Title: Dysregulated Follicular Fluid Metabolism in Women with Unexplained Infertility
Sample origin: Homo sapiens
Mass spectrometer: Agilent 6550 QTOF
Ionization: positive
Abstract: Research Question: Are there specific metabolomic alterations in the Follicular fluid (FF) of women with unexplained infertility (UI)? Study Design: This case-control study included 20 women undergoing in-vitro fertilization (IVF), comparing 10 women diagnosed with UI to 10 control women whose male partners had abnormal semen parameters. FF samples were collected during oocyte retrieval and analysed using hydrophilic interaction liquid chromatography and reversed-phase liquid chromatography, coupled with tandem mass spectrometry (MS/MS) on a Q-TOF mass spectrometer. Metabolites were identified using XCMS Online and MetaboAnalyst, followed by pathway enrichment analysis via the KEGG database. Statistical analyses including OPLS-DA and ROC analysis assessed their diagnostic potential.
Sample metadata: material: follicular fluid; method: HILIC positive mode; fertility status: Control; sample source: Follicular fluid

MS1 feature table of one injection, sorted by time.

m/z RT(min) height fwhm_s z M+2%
584.4192 6.53 3.9e3 16 - -
468.3321 6.53 3.9e3 22 - -
268.9591 6.53 3.8e3 22 - -
605.3738 6.53 3.7e3 37 - -
534.3365 6.53 3.6e3 37 - -
304.2791 6.53 3.6e3 16 - -
425.2918 6.53 2.8e3 33 - -
480.3264 6.53 2.8e3 22 - -
368.8807 6.53 2.6e3 16 - -
640.4093 6.53 2.5e3 16 - -
522.3343 6.53 2.4e3 33 - -
572.8432 6.53 2.4e3 16 - -
504.8545 6.53 2.4e3 16 - -
271.2211 6.53 2.4e3 24 - -
340.2770 6.53 2.3e3 22 - -
436.8683 6.53 2.3e3 16 - -
328.2779 6.53 2.3e3 22 - -
411.3131 6.53 2.0e3 26 - -
532.3208 6.53 1.7e3 22 - -
342.2223 6.53 1.5e3 16 - -
185.1375 6.62 8.0e3 34 - -
406.2426 6.62 6.5e3 35 - -
254.1936 6.62 3.6e3 18 - -
197.1352 6.62 3.0e3 24 - -
297.2357 6.62 2.8e3 32 - -
368.2720 6.62 2.6e3 24 - -
211.1513 6.62 1.9e3 26 - -
339.2041 6.68 8.2e3 21 - -
433.2057 6.68 8.0e3 24 - -
365.2164 6.68 7.7e3 19 - -
407.2282 6.68 7.5e3 23 - -
199.1532 6.68 7.4e3 30 - -
492.2438 6.68 6.1e3 24 - -
377.2187 6.68 5.5e3 24 - -
258.1287 6.68 5.3e3 19 - -
268.1717 6.68 5.3e3 22 - -
490.2627 6.68 5.2e3 32 - -
202.0661 6.68 5.2e3 22 - -
242.1948 6.68 5.0e3 34 - -
228.1796 6.68 4.9e3 34 - -
523.3254 6.68 4.8e3 17 - -
311.2135 6.68 4.6e3 32 - -
325.2299 6.68 3.8e3 22 - -
313.2312 6.68 3.7e3 32 - -
478.2673 6.68 3.6e3 26 - -
270.1894 6.68 3.5e3 26 - -
256.1741 6.68 3.4e3 21 - -
299.2161 6.68 3.0e3 26 - -
213.1687 6.68 2.6e3 28 - -
408.2599 6.68 2.6e3 32 - -
280.1709 6.68 2.4e3 22 - -
396.2645 6.68 2.3e3 24 - -
353.2236 6.68 2.3e3 32 - -
285.2366 6.68 2.3e3 24 - -
356.2731 6.68 2.2e3 17 - -
502.2264 6.75 8.2e3 16 - -
559.2832 6.75 7.9e3 21 - -
350.2244 6.75 7.9e3 19 - -
477.2792 6.75 7.9e3 35 - -
277.1162 6.75 7.9e3 21 - -
661.3618 6.75 7.4e3 16 - -
562.3315 6.75 7.2e3 21 1 -
417.2102 6.75 6.8e3 21 - -
435.2324 6.75 6.7e3 19 - -
491.2953 6.75 6.4e3 30 - -
504.2424 6.75 6.4e3 21 - -
516.2410 6.75 6.3e3 21 - -
374.1681 6.75 6.1e3 17 - -
362.1691 6.75 6.1e3 30 - -
630.3201 6.75 5.9e3 16 - -
410.2407 6.75 5.9e3 24 - -
460.2524 6.75 5.8e3 16 - -
573.2629 6.75 5.7e3 16 - -
142.9462 6.75 5.6e3 53 - -
461.2003 6.75 5.2e3 21 - -
560.3129 6.75 5.2e3 21 - -
575.2797 6.75 4.6e3 16 - -
587.2785 6.75 4.1e3 16 - -
247.1104 6.75 4.0e3 16 - -
549.3066 6.75 3.9e3 16 - -
382.2477 6.75 3.7e3 22 - -
592.3367 6.75 3.4e3 16 - -
521.3053 6.75 3.4e3 16 - -
346.1750 6.75 2.8e3 64 - -
475.1798 6.75 2.8e3 16 - -
503.2938 6.75 2.3e3 22 - -
282.1873 6.75 2.3e3 28 - -
632.3026 6.81 7.8e3 16 - -
578.3274 6.81 7.4e3 24 1 -
673.3614 6.81 7.3e3 16 - -
101.1058 6.81 7.1e3 36 - -
633.3663 6.81 6.7e3 21 - -
459.1835 6.81 6.6e3 16 - -
465.2804 6.81 6.6e3 30 - -
388.1473 6.81 6.5e3 24 - -
690.3875 6.81 6.0e3 16 - -
631.3480 6.81 6.0e3 16 - -
426.2684 6.81 6.0e3 23 - -
550.3308 6.81 5.8e3 24 - -
535.2864 6.81 5.8e3 19 - -
404.1426 6.81 5.6e3 21 - -
536.3162 6.81 5.6e3 19 - -
338.1705 6.81 5.6e3 28 - -
687.3426 6.81 5.3e3 16 - -
552.3463 6.81 5.2e3 26 - -
635.3493 6.81 5.1e3 16 - -
374.1320 6.81 4.9e3 16 - -
479.2931 6.81 4.8e3 26 - -
701.3574 6.81 4.8e3 16 - -
394.2448 6.81 4.7e3 42 - -
702.3848 6.81 4.6e3 16 - -
730.3845 6.81 4.4e3 16 - -
128.1165 6.81 4.2e3 55 - -
473.1993 6.81 4.2e3 16 - -
130.0849 6.81 3.9e3 19 - -
352.2212 6.81 3.8e3 26 - -
468.2804 6.81 3.6e3 19 - -
464.2839 6.81 3.3e3 27 - -
317.1110 6.81 3.3e3 16 - -
460.2167 6.81 3.1e3 16 - -
480.2828 6.81 3.0e3 48 - -
417.1750 6.81 2.7e3 16 - -
747.4456 6.81 2.3e3 26 - -
593.3700 6.81 2.3e3 32 - -
245.1833 6.88 7.0e3 31 - -
609.3674 6.88 6.8e3 27 - -
623.3806 6.88 6.6e3 27 - -
113.1059 6.88 6.2e3 69 - -
381.2134 6.88 6.2e3 26 - -
289.9418 6.88 6.1e3 15 - -
169.1423 6.88 5.9e3 39 - -
157.1426 6.88 4.9e3 64 - -
275.0920 6.88 4.6e3 19 - -
276.0859 6.88 4.5e3 44 - -
540.3419 6.88 4.1e3 44 - -
409.2431 6.88 4.0e3 63 - -
559.5122 6.88 3.2e3 47 - -
294.1515 6.93 7.4e3 29 - -
409.8990 6.93 4.8e3 15 - -
242.2814 7.06 7.8e3 51 - -
284.8856 7.06 3.8e3 41 - -
288.8571 7.06 3.1e3 44 - -
251.1349 7.06 2.7e3 23 - -
426.8250 7.06 2.4e3 15 - -
161.1622 7.06 2.4e3 29 - -
100.0748 7.13 7.8e3 40 - -
262.9041 7.13 6.3e3 40 - -
150.1258 7.13 3.5e3 37 - -
219.0803 7.13 3.1e3 25 - -
116.1056 7.19 7.9e3 26 - -
404.8431 7.19 6.6e3 29 - -
340.1883 7.19 6.2e3 26 - -
310.1262 7.19 5.7e3 22 - -
128.0697 7.19 5.1e3 14 - -
328.1359 7.19 4.9e3 22 - -
224.1286 7.19 4.0e3 37 - -
524.8016 7.19 3.6e3 25 - -
274.2712 7.19 3.3e3 33 - -
261.1185 7.19 3.2e3 17 - -
138.0532 7.19 2.6e3 70 - -
291.1342 7.19 2.5e3 32 - -
347.1220 7.19 2.3e3 14 - -
244.8937 7.19 2.3e3 25 - -
419.2259 7.19 2.3e3 29 - -
367.2017 7.19 2.3e3 17 - -
453.2783 7.19 2.1e3 17 - -
742.7339 7.19 2.1e3 22 - -
242.1257 7.19 2.0e3 29 - -
158.1254 7.19 2.0e3 14 - -
562.3357 7.19 1.9e3 17 - -
293.2404 7.19 1.9e3 26 - -
764.7162 7.19 1.7e3 22 - -
494.2611 7.25 8.0e3 26 - -
217.1668 7.25 7.7e3 63 - -
205.1523 7.25 7.6e3 25 - -
380.1839 7.25 7.3e3 21 - -
158.0616 7.25 7.2e3 26 - -
341.2186 7.25 7.0e3 22 - -
252.1596 7.25 6.4e3 37 1 -
366.1655 7.25 6.0e3 21 - -
365.2056 7.25 5.8e3 13 - -
191.0731 7.25 5.4e3 17 - -
266.1042 7.25 5.3e3 26 - -
269.1573 7.25 5.2e3 14 - -
114.1008 7.25 5.2e3 40 - -
223.1084 7.25 5.1e3 14 - -
366.2032 7.25 5.0e3 29 - -
232.1159 7.25 5.0e3 21 - -
537.5298 7.25 5.0e3 22 1 -
247.1077 7.25 4.5e3 17 - -
311.1604 7.25 4.5e3 29 - -
289.1195 7.25 4.4e3 22 - -
229.1160 7.25 4.4e3 17 - -
342.1366 7.25 4.4e3 18 - -
437.2400 7.25 4.3e3 29 - -
482.2618 7.25 4.3e3 52 - -
309.1795 7.25 4.1e3 17 - -
502.8187 7.25 4.0e3 25 - -
246.1802 7.25 3.8e3 17 - -
218.0825 7.25 3.6e3 17 - -
